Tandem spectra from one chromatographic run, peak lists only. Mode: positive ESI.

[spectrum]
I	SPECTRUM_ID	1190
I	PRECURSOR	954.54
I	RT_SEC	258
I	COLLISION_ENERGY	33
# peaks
627.48 -- 74
639.34 -- 94
669.51 -- 60
760.42 -- 110
791.61 -- 107
792.54 -- 999
793.53 -- 138
831.54 -- 159
922.56 -- 101

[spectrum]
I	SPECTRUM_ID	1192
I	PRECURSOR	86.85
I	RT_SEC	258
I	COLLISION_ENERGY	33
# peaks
68.86 -- 17
86.88 -- 999

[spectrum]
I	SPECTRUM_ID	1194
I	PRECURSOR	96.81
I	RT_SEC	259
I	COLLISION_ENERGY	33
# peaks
78.92 -- 7
96.89 -- 999

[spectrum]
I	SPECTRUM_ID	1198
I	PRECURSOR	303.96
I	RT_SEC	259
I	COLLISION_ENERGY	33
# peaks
199.04 -- 246
285.43 -- 145
286.30 -- 272
286.95 -- 999

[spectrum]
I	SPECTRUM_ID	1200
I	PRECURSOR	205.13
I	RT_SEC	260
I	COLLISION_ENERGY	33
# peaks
145.08 -- 47
147.16 -- 53
148.95 -- 58
169.13 -- 114
169.98 -- 299
186.06 -- 480
187.06 -- 999
188.13 -- 50

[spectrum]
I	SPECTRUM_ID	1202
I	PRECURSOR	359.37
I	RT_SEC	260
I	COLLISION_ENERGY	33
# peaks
312.32 -- 83
313.27 -- 999
314.27 -- 163
317.29 -- 257
318.36 -- 43

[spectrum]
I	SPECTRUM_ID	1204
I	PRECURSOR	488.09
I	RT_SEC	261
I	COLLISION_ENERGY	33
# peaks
148.98 -- 411
166.99 -- 44
223.07 -- 999
470.48 -- 43

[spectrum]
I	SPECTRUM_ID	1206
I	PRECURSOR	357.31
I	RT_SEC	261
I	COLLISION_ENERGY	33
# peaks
184.92 -- 108
195.03 -- 119
311.18 -- 89
312.22 -- 999
315.47 -- 64
316.20 -- 224
339.26 -- 157
340.30 -- 45

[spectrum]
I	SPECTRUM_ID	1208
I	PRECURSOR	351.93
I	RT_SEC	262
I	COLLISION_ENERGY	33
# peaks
172.93 -- 999
319.35 -- 42
333.52 -- 79
334.38 -- 90
335.17 -- 57

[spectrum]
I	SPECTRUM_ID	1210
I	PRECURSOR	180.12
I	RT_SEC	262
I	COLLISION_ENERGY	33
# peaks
132.01 -- 227
133.02 -- 933
134.04 -- 878
135.04 -- 145
137.11 -- 44
148.00 -- 43
150.87 -- 78
160.97 -- 103
162.08 -- 130
162.99 -- 999

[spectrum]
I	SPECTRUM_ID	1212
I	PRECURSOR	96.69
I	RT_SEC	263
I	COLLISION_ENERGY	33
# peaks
95.89 -- 999
96.93 -- 560

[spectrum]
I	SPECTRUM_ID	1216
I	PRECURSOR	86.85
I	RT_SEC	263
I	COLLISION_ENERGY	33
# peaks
56.92 -- 1
69.07 -- 10
69.91 -- 1
86.85 -- 999

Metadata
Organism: Nicotiana tabacum
Method: LC-MS positive ion mode, Thermo LTQ
Strain: White Burley
Material: leaf
Study: M-CMV infected Nicotiana tabacum
